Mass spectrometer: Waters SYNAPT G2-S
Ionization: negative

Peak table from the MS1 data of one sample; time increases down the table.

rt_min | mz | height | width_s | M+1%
2.68 | 375.160 | 1.3e3 | 34 | -
2.76 | 362.158 | 2.3e3 | 17 | -
2.76 | 627.163 | 8.2e2 | 17 | -
2.82 | 633.210 | 9.3e2 | 17 | -
2.90 | 635.227 | 1.4e3 | 29 | -
2.90 | 330.096 | 1.3e3 | 50 | -
2.96 | 334.129 | 2.0e3 | 42 | -
2.96 | 613.181 | 8.2e2 | 29 | -
3.02 | 159.102 | 1.7e3 | 40 | -
3.02 | 435.180 | 1.2e3 | 17 | -
3.02 | 419.127 | 4.4e2 | 45 | -
3.10 | 241.106 | 1.7e3 | 37 | -
3.10 | 427.154 | 1.6e3 | 37 | -
3.10 | 213.111 | 1.2e3 | 29 | -
3.10 | 461.194 | 1.1e3 | 78 | -
3.10 | 473.193 | 7.0e2 | 53 | -
3.10 | 359.166 | 4.9e2 | 42 | -
3.10 | 475.195 | 4.2e2 | 42 | -
3.16 | 469.160 | 2.2e3 | 40 | -
3.16 | 171.102 | 1.8e3 | 21 | -
3.16 | 301.163 | 1.7e3 | 12 | -
3.16 | 455.149 | 1.4e3 | 25 | -
3.16 | 147.044 | 1.4e3 | 32 | -
3.16 | 393.207 | 1.2e3 | 17 | -
3.16 | 315.178 | 1.2e3 | 25 | -
3.16 | 391.138 | 1.1e3 | 28 | -
3.16 | 394.090 | 9.2e2 | 29 | -
3.16 | 485.151 | 9.0e2 | 17 | -
3.24 | 371.128 | 2.3e3 | 20 | -
3.24 | 203.127 | 1.8e3 | 20 | -
3.24 | 303.050 | 1.2e3 | 33 | -
3.24 | 346.128 | 9.5e2 | 25 | -
3.24 | 333.187 | 8.0e2 | 25 | -
3.24 | 134.061 | 7.5e2 | 25 | -
3.24 | 325.034 | 6.2e2 | 42 | -
3.24 | 271.114 | 6.1e2 | 42 | -
3.30 | 382.091 | 1.3e3 | 24 | -
3.30 | 446.189 | 1.1e3 | 15 | -
3.30 | 467.145 | 8.6e2 | 40 | -
3.38 | 185.117 | 1.9e3 | 33 | -
3.38 | 269.099 | 1.7e3 | 15 | -
3.38 | 255.121 | 1.7e3 | 45 | -
3.38 | 229.106 | 1.5e3 | 33 | -
3.38 | 496.178 | 1.3e3 | 42 | -
3.38 | 283.152 | 7.8e2 | 57 | -
3.38 | 344.111 | 4.5e2 | 37 | -
3.43 | 251.088 | 1.2e3 | 37 | -
3.43 | 199.133 | 1.1e3 | 33 | -
3.43 | 232.058 | 8.5e2 | 28 | -
3.49 | 407.186 | 2.0e3 | 15 | -
3.49 | 497.230 | 1.9e3 | 28 | -
3.49 | 451.115 | 1.6e3 | 20 | -
3.49 | 318.134 | 1.1e3 | 37 | -
3.49 | 313.162 | 1.1e3 | 49 | -
3.49 | 539.162 | 9.5e2 | 32 | -
3.49 | 320.150 | 9.0e2 | 40 | -
3.49 | 366.057 | 7.2e2 | 20 | -
3.49 | 305.098 | 3.7e2 | 40 | -
3.49 | 516.206 | 3.2e2 | 28 | -
3.57 | 287.048 | 2.3e3 | 20 | -
3.57 | 495.214 | 1.4e3 | 17 | -
3.57 | 179.070 | 1.1e3 | 72 | -
3.57 | 493.159 | 1.0e3 | 20 | -
3.57 | 339.137 | 4.3e2 | 53 | -
3.57 | 241.142 | 3.5e2 | 32 | -
3.57 | 224.060 | 3.5e2 | 28 | -
3.57 | 311.145 | 3.0e2 | 28 | -
3.63 | 228.011 | 2.3e3 | 17 | -
3.63 | 149.060 | 2.0e3 | 45 | -
3.63 | 217.047 | 1.9e3 | 17 | -
3.63 | 316.118 | 1.5e3 | 28 | -
3.63 | 267.119 | 1.4e3 | 45 | -
3.63 | 315.139 | 9.9e2 | 65 | -
3.63 | 131.036 | 7.6e2 | 32 | -
3.63 | 151.076 | 5.1e2 | 28 | -
3.63 | 527.111 | 4.6e2 | 42 | -
3.71 | 333.152 | 1.4e3 | 17 | -
3.71 | 423.119 | 9.0e2 | 25 | -
3.71 | 194.037 | 3.4e2 | 40 | -
3.77 | 411.122 | 1.2e3 | 40 | 27
3.77 | 547.091 | 1.1e3 | 41 | -
3.77 | 317.156 | 1.0e3 | 20 | -
3.77 | 403.228 | 4.8e2 | 32 | -
3.77 | 459.216 | 2.7e2 | 40 | -
3.85 | 549.108 | 2.2e3 | 37 | -
3.85 | 403.116 | 1.6e3 | 28 | -
3.85 | 297.129 | 1.5e3 | 20 | -
3.85 | 392.176 | 1.4e3 | 15 | -
3.85 | 515.201 | 1.3e3 | 28 | -
3.85 | 411.158 | 1.2e3 | 20 | -
3.85 | 306.134 | 1.0e3 | 25 | -
3.85 | 491.186 | 1.0e3 | 15 | -
3.85 | 255.158 | 8.9e2 | 45 | -
3.85 | 593.168 | 3.6e2 | 33 | -
3.91 | 331.074 | 2.0e3 | 20 | -
3.97 | 281.100 | 2.0e3 | 28 | -
3.97 | 507.199 | 1.8e3 | 28 | -
3.97 | 483.177 | 1.2e3 | 40 | -
3.97 | 311.145 | 7.6e2 | 20 | -
3.97 | 236.521 | 3.6e2 | 25 | -
